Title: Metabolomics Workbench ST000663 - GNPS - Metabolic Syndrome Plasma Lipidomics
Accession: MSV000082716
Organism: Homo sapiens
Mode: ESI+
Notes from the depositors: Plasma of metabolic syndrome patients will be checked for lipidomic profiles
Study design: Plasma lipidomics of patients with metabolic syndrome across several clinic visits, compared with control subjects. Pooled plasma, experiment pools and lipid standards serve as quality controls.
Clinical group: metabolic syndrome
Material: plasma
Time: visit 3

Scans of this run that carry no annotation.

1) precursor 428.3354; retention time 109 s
x=71.0898; rel_int=37 / x=121.0648; rel_int=192 / x=165.0914; rel_int=121 / x=177.1108; rel_int=41 / x=209.1149; rel_int=67 / x=261.2166; rel_int=44 / x=271.1519; rel_int=860 / x=411.2215; rel_int=55 / x=411.3088; rel_int=1000 / x=428.3335; rel_int=678

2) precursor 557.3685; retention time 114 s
x=356.0687; rel_int=77 / x=372.0947; rel_int=93 / x=411.1617; rel_int=88 / x=441.1788; rel_int=665 / x=459.1957; rel_int=141 / x=497.1793; rel_int=107 / x=497.2302; rel_int=75 / x=497.2479; rel_int=115 / x=504.4083; rel_int=97 / x=557.3624; rel_int=1000

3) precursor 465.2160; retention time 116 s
x=119.0847; rel_int=236 / x=131.0879; rel_int=137 / x=197.0687; rel_int=99 / x=220.1280; rel_int=286 / x=223.1508; rel_int=123 / x=235.1455; rel_int=1000 / x=237.1628; rel_int=119 / x=259.0053; rel_int=91 / x=331.1412; rel_int=338 / x=465.2091; rel_int=243

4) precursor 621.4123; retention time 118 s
x=184.0701; rel_int=572 / x=184.0869; rel_int=111 / x=185.0728; rel_int=120 / x=341.1815; rel_int=527 / x=435.1709; rel_int=765 / x=497.0940; rel_int=1000 / x=510.3279; rel_int=276 / x=561.2004; rel_int=290

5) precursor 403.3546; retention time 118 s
x=278.2510; rel_int=42 / x=300.9773; rel_int=130 / x=343.1941; rel_int=93 / x=403.3530; rel_int=1000

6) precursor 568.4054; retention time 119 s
x=184.0723; rel_int=120 / x=492.3419; rel_int=61 / x=510.3542; rel_int=1000 / x=568.4041; rel_int=119

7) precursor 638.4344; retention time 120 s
x=184.0731; rel_int=352 / x=185.0723; rel_int=23 / x=492.2651; rel_int=37 / x=510.3504; rel_int=23 / x=578.2990; rel_int=112 / x=580.3542; rel_int=24 / x=580.4477; rel_int=32 / x=582.1925; rel_int=251 / x=621.2938; rel_int=25 / x=638.4329; rel_int=1000

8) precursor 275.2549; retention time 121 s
x=57.0717; rel_int=52 / x=98.9749; rel_int=207 / x=113.9489; rel_int=407 / x=131.9652; rel_int=478 / x=154.9765; rel_int=345 / x=215.0246; rel_int=102 / x=232.9527; rel_int=212 / x=256.9602; rel_int=1000

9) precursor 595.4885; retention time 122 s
x=104.1071; rel_int=61 / x=184.0716; rel_int=1000 / x=185.0735; rel_int=248 / x=414.9605; rel_int=86 / x=498.0844; rel_int=134 / x=498.1113; rel_int=67 / x=535.2689; rel_int=69 / x=559.4439; rel_int=57 / x=559.4761; rel_int=298 / x=577.4846; rel_int=327

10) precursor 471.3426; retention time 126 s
x=311.1644; rel_int=1000

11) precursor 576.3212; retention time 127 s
x=88.1132; rel_int=269 / x=119.0854; rel_int=85 / x=133.0676; rel_int=23 / x=263.1279; rel_int=43 / x=307.1167; rel_int=23 / x=397.2029; rel_int=32 / x=411.1822; rel_int=20 / x=433.1533; rel_int=18 / x=531.2726; rel_int=223 / x=576.3218; rel_int=1000

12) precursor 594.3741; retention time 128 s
x=184.0727; rel_int=341 / x=429.9739; rel_int=36 / x=497.0724; rel_int=276 / x=497.1027; rel_int=37 / x=538.0995; rel_int=75 / x=553.1327; rel_int=42 / x=559.4595; rel_int=46 / x=559.4816; rel_int=58 / x=571.1379; rel_int=43 / x=594.3759; rel_int=1000

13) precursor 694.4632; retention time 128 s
x=184.0714; rel_int=243 / x=377.0877; rel_int=23 / x=548.2930; rel_int=31 / x=579.5320; rel_int=134 / x=633.4349; rel_int=22 / x=634.2650; rel_int=23 / x=634.3469; rel_int=29 / x=634.4136; rel_int=30 / x=634.4436; rel_int=89 / x=694.4584; rel_int=1000

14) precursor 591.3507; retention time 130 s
x=59.0621; rel_int=829 / x=102.1289; rel_int=1000 / x=103.0878; rel_int=127 / x=103.1312; rel_int=333 / x=339.2547; rel_int=247 / x=433.1557; rel_int=113 / x=550.1603; rel_int=255 / x=555.4464; rel_int=256 / x=560.4202; rel_int=103 / x=574.4559; rel_int=182

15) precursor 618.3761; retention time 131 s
x=88.0777; rel_int=10 / x=88.1128; rel_int=289 / x=531.2697; rel_int=23 / x=558.3484; rel_int=12 / x=618.3765; rel_int=1000

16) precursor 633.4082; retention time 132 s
x=102.1279; rel_int=401 / x=103.0846; rel_int=223 / x=103.1285; rel_int=183 / x=395.1927; rel_int=187 / x=453.1759; rel_int=583 / x=471.1898; rel_int=366 / x=513.3224; rel_int=201 / x=573.2617; rel_int=175 / x=573.4123; rel_int=1000 / x=591.4348; rel_int=350

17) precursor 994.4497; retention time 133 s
x=321.0270; rel_int=51 / x=377.0898; rel_int=207 / x=433.1521; rel_int=349 / x=489.2133; rel_int=1000 / x=506.2415; rel_int=332 / x=865.3030; rel_int=102 / x=977.4321; rel_int=70 / x=994.4474; rel_int=294

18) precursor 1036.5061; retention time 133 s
x=119.0855; rel_int=34 / x=397.1991; rel_int=64 / x=531.2732; rel_int=1000 / x=548.2997; rel_int=414 / x=1036.5104; rel_int=331

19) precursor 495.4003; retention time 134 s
x=136.9347; rel_int=239 / x=257.0908; rel_int=107 / x=295.1957; rel_int=362 / x=393.1673; rel_int=352 / x=411.1831; rel_int=135 / x=435.2094; rel_int=231 / x=439.1644; rel_int=1000 / x=441.3773; rel_int=140 / x=457.1774; rel_int=163 / x=477.1461; rel_int=97

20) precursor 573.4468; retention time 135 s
x=256.9635; rel_int=81 / x=289.1515; rel_int=52 / x=317.1932; rel_int=54 / x=453.1828; rel_int=1000 / x=471.1937; rel_int=627 / x=489.1920; rel_int=67 / x=513.3202; rel_int=394 / x=543.3395; rel_int=61 / x=555.4323; rel_int=60 / x=573.4398; rel_int=195

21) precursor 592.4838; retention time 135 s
x=279.2322; rel_int=186 / x=295.1954; rel_int=374 / x=313.2045; rel_int=181 / x=339.2511; rel_int=160 / x=340.2466; rel_int=155 / x=532.3956; rel_int=228 / x=539.4426; rel_int=258 / x=551.4339; rel_int=391 / x=557.4587; rel_int=1000 / x=575.4686; rel_int=467

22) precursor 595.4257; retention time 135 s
x=279.2137; rel_int=93 / x=316.2029; rel_int=90 / x=463.3924; rel_int=100 / x=475.3008; rel_int=148 / x=535.2183; rel_int=222 / x=541.4600; rel_int=72 / x=559.4579; rel_int=65 / x=560.4628; rel_int=132 / x=577.4852; rel_int=208 / x=595.4308; rel_int=1000

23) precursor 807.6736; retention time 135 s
x=295.1935; rel_int=429 / x=313.2015; rel_int=224 / x=431.1177; rel_int=59 / x=551.4346; rel_int=1000 / x=569.4411; rel_int=188 / x=687.3604; rel_int=119 / x=747.3339; rel_int=78 / x=747.3962; rel_int=122 / x=747.4882; rel_int=109 / x=807.6637; rel_int=439

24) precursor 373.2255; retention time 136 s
x=119.0852; rel_int=46 / x=148.1185; rel_int=69 / x=245.2262; rel_int=66 / x=295.1938; rel_int=1000 / x=313.2039; rel_int=500 / x=331.2194; rel_int=77 / x=338.2875; rel_int=78 / x=355.2126; rel_int=400 / x=373.2298; rel_int=260

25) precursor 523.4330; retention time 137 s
x=184.0734; rel_int=348 / x=189.1647; rel_int=162 / x=463.1619; rel_int=338 / x=469.3784; rel_int=227 / x=481.2907; rel_int=172 / x=505.3015; rel_int=235 / x=505.3586; rel_int=676 / x=505.4056; rel_int=235 / x=505.4346; rel_int=1000 / x=523.4345; rel_int=445

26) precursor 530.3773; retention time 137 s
x=104.1079; rel_int=29 / x=131.0067; rel_int=14 / x=161.0191; rel_int=15 / x=341.3059; rel_int=116 / x=347.3135; rel_int=61 / x=427.2769; rel_int=21 / x=471.3038; rel_int=444 / x=530.3747; rel_int=1000

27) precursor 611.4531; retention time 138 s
x=279.2298; rel_int=201 / x=280.2344; rel_int=223 / x=295.1935; rel_int=1000 / x=313.2035; rel_int=518 / x=524.3721; rel_int=344 / x=551.4330; rel_int=775 / x=558.4545; rel_int=255 / x=569.4490; rel_int=179 / x=576.4680; rel_int=632 / x=594.4801; rel_int=362

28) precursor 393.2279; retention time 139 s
x=115.0760; rel_int=103 / x=149.0234; rel_int=1000 / x=150.0300; rel_int=49 / x=167.0346; rel_int=31 / x=279.1487; rel_int=121 / x=311.1801; rel_int=128 / x=319.1946; rel_int=129 / x=352.2007; rel_int=45

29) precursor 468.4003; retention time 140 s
x=133.0835; rel_int=101 / x=147.1137; rel_int=74 / x=283.1694; rel_int=239 / x=391.3564; rel_int=294 / x=397.3488; rel_int=101 / x=405.3718; rel_int=153 / x=415.3535; rel_int=645 / x=433.3633; rel_int=1000 / x=451.3741; rel_int=309 / x=468.4018; rel_int=370

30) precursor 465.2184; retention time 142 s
x=207.1171; rel_int=190 / x=220.1226; rel_int=396 / x=223.1461; rel_int=427 / x=225.0657; rel_int=124 / x=235.1448; rel_int=645 / x=257.0352; rel_int=106 / x=281.1104; rel_int=111 / x=299.1170; rel_int=95 / x=331.1427; rel_int=1000 / x=447.3242; rel_int=105

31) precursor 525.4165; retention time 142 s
x=86.0975; rel_int=49 / x=104.1079; rel_int=250 / x=105.1107; rel_int=71 / x=124.9996; rel_int=77 / x=184.0731; rel_int=1000 / x=185.0761; rel_int=333 / x=342.3070; rel_int=81 / x=448.2894; rel_int=33 / x=507.3633; rel_int=578 / x=523.6933; rel_int=54

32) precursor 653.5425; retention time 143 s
x=59.0636; rel_int=193 / x=184.0723; rel_int=95 / x=185.0775; rel_int=38 / x=415.0346; rel_int=25 / x=524.3703; rel_int=86 / x=525.3783; rel_int=86 / x=563.2996; rel_int=38 / x=636.2687; rel_int=20 / x=636.2977; rel_int=71 / x=653.5455; rel_int=1000

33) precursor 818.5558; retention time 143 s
x=104.1079; rel_int=125 / x=524.3720; rel_int=561 / x=525.3823; rel_int=32 / x=526.3694; rel_int=32 / x=543.3309; rel_int=34 / x=543.3544; rel_int=34 / x=546.3509; rel_int=152 / x=562.3256; rel_int=102 / x=759.4277; rel_int=69 / x=818.5564; rel_int=1000

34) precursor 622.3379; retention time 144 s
x=104.1076; rel_int=41 / x=162.9447; rel_int=16 / x=184.0744; rel_int=101 / x=447.2156; rel_int=70 / x=477.2137; rel_int=22 / x=503.2499; rel_int=14 / x=506.2977; rel_int=90 / x=524.3557; rel_int=18 / x=562.3102; rel_int=112 / x=622.3394; rel_int=1000

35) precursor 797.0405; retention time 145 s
x=104.1068; rel_int=98 / x=184.0733; rel_int=76 / x=487.2755; rel_int=132 / x=506.3316; rel_int=64 / x=506.3636; rel_int=69 / x=524.3705; rel_int=534 / x=535.3615; rel_int=71 / x=546.3532; rel_int=851 / x=729.4323; rel_int=51 / x=797.0380; rel_int=1000

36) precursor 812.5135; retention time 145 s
x=184.0718; rel_int=31 / x=471.3051; rel_int=32 / x=506.3494; rel_int=93 / x=524.3707; rel_int=166 / x=529.3607; rel_int=41 / x=530.3779; rel_int=1000 / x=530.4127; rel_int=91 / x=809.9130; rel_int=34 / x=812.5128; rel_int=884

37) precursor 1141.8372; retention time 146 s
x=488.2742; rel_int=26 / x=524.3717; rel_int=25 / x=546.3486; rel_int=739 / x=547.3561; rel_int=526 / x=859.5508; rel_int=47 / x=1141.8380; rel_int=1000

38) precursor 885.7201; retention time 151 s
x=321.2090; rel_int=416 / x=339.2205; rel_int=148 / x=603.4634; rel_int=1000 / x=849.5015; rel_int=31 / x=885.7162; rel_int=248

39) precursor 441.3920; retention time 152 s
x=321.2090; rel_int=1000 / x=339.2193; rel_int=308 / x=381.2313; rel_int=194

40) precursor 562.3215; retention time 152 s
x=104.1095; rel_int=80 / x=119.0914; rel_int=32 / x=133.0976; rel_int=68 / x=388.9726; rel_int=154 / x=411.1769; rel_int=119 / x=503.2340; rel_int=44 / x=503.2752; rel_int=44 / x=545.2758; rel_int=639 / x=545.3027; rel_int=91 / x=562.3264; rel_int=1000

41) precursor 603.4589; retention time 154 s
x=59.0624; rel_int=147 / x=321.2061; rel_int=818 / x=323.2805; rel_int=207 / x=339.2163; rel_int=136 / x=413.1971; rel_int=117 / x=437.1868; rel_int=181 / x=439.1715; rel_int=40 / x=501.1705; rel_int=86 / x=543.2239; rel_int=179 / x=603.4661; rel_int=1000

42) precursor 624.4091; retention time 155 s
x=59.0613; rel_int=245 / x=184.0747; rel_int=299 / x=259.0215; rel_int=87 / x=562.3127; rel_int=32 / x=562.3395; rel_int=160 / x=564.1801; rel_int=32 / x=564.3812; rel_int=32 / x=606.3938; rel_int=133 / x=607.4230; rel_int=166 / x=624.4144; rel_int=1000

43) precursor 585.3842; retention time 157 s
x=203.1411; rel_int=40 / x=219.1741; rel_int=738 / x=220.1776; rel_int=837 / x=221.1805; rel_int=332 / x=437.2174; rel_int=31 / x=456.2365; rel_int=41 / x=585.3908; rel_int=1000

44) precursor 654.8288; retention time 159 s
x=337.0231; rel_int=110 / x=393.0855; rel_int=111 / x=469.1165; rel_int=65 / x=525.1783; rel_int=315 / x=581.2399; rel_int=957 / x=637.3018; rel_int=1000 / x=638.3120; rel_int=67

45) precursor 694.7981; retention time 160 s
x=579.5342; rel_int=1000 / x=581.2440; rel_int=233 / x=634.4257; rel_int=161 / x=634.4493; rel_int=41 / x=634.4785; rel_int=37 / x=637.3048; rel_int=198 / x=656.2803; rel_int=112 / x=677.5074; rel_int=76 / x=686.2912; rel_int=47 / x=694.7949; rel_int=182

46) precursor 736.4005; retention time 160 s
x=100.1125; rel_int=125 / x=547.1152; rel_int=19 / x=581.2386; rel_int=27 / x=637.2921; rel_int=34 / x=706.2540; rel_int=26 / x=714.2639; rel_int=44 / x=736.4052; rel_int=1000

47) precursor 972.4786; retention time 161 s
x=581.2410; rel_int=169 / x=637.3027; rel_int=1000 / x=654.3298; rel_int=300 / x=972.4795; rel_int=168

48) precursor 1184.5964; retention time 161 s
x=397.2008; rel_int=53 / x=411.1807; rel_int=40 / x=531.2731; rel_int=1000 / x=548.2994; rel_int=156 / x=637.3032; rel_int=81 / x=1184.5986; rel_int=490

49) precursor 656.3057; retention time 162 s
x=526.1813; rel_int=57 / x=527.1848; rel_int=89 / x=582.2444; rel_int=162 / x=583.2476; rel_int=395 / x=638.3054; rel_int=177 / x=639.3096; rel_int=1000

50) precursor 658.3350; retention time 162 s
x=529.1970; rel_int=83 / x=582.2546; rel_int=82 / x=583.2501; rel_int=134 / x=584.2502; rel_int=210 / x=585.2538; rel_int=314 / x=638.3051; rel_int=110 / x=639.3130; rel_int=133 / x=640.3096; rel_int=202 / x=641.3171; rel_int=1000 / x=658.3359; rel_int=146

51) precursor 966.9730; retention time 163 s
x=330.2624; rel_int=44 / x=581.2432; rel_int=183 / x=637.3011; rel_int=1000 / x=638.3221; rel_int=55 / x=643.3134; rel_int=153 / x=654.3331; rel_int=212 / x=661.3251; rel_int=83 / x=958.4559; rel_int=49 / x=966.9686; rel_int=493

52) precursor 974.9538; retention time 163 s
x=581.2397; rel_int=144 / x=637.3042; rel_int=1000 / x=638.3089; rel_int=306 / x=639.3106; rel_int=261 / x=640.3138; rel_int=112 / x=654.3311; rel_int=191 / x=655.3312; rel_int=60 / x=656.3365; rel_int=55 / x=659.2861; rel_int=588 / x=974.9601; rel_int=508

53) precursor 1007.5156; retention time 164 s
x=88.1121; rel_int=37 / x=581.2424; rel_int=148 / x=637.3011; rel_int=1000 / x=638.2983; rel_int=36 / x=654.3328; rel_int=175 / x=724.4094; rel_int=588 / x=947.5103; rel_int=111 / x=1007.5277; rel_int=182

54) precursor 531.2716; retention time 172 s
x=119.0855; rel_int=529 / x=133.0640; rel_int=102 / x=235.1483; rel_int=33 / x=263.1258; rel_int=105 / x=279.1207; rel_int=21 / x=307.1169; rel_int=37 / x=397.2024; rel_int=98 / x=411.1794; rel_int=68 / x=529.5673; rel_int=23 / x=531.2710; rel_int=1000

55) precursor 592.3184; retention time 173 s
x=321.0237; rel_int=109 / x=377.0887; rel_int=570 / x=403.3599; rel_int=42 / x=433.1526; rel_int=1000 / x=519.2222; rel_int=31 / x=557.4580; rel_int=158 / x=575.2898; rel_int=39 / x=575.3334; rel_int=76 / x=575.4597; rel_int=149 / x=592.3135; rel_int=71

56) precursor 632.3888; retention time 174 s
x=100.1158; rel_int=78 / x=102.1277; rel_int=308 / x=119.0893; rel_int=27 / x=371.1011; rel_int=48 / x=511.2406; rel_int=28 / x=533.2925; rel_int=114 / x=579.3333; rel_int=119 / x=597.1288; rel_int=121 / x=632.3954; rel_int=1000

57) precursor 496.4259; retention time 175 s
x=104.1081; rel_int=155 / x=133.0878; rel_int=196 / x=184.0725; rel_int=438 / x=283.1774; rel_int=646 / x=345.1619; rel_int=286 / x=461.3876; rel_int=165 / x=461.4119; rel_int=132 / x=478.3234; rel_int=135 / x=479.3870; rel_int=429 / x=496.4236; rel_int=1000

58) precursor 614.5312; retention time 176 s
x=155.1087; rel_int=73 / x=245.2229; rel_int=329 / x=263.2365; rel_int=382 / x=281.2455; rel_int=1000 / x=299.2567; rel_int=539 / x=317.2665; rel_int=828 / x=561.4893; rel_int=188 / x=579.4958; rel_int=293 / x=597.5019; rel_int=279 / x=614.5302; rel_int=243

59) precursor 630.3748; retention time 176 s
x=83.0917; rel_int=53 / x=100.1110; rel_int=426 / x=119.0863; rel_int=192 / x=307.1198; rel_int=154 / x=355.0752; rel_int=166 / x=356.0585; rel_int=111 / x=397.2028; rel_int=175 / x=531.2660; rel_int=846 / x=630.3693; rel_int=1000

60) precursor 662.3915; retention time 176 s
x=88.1123; rel_int=517 / x=184.0704; rel_int=44 / x=469.9963; rel_int=281 / x=541.1860; rel_int=151 / x=601.2294; rel_int=159 / x=662.3934; rel_int=1000
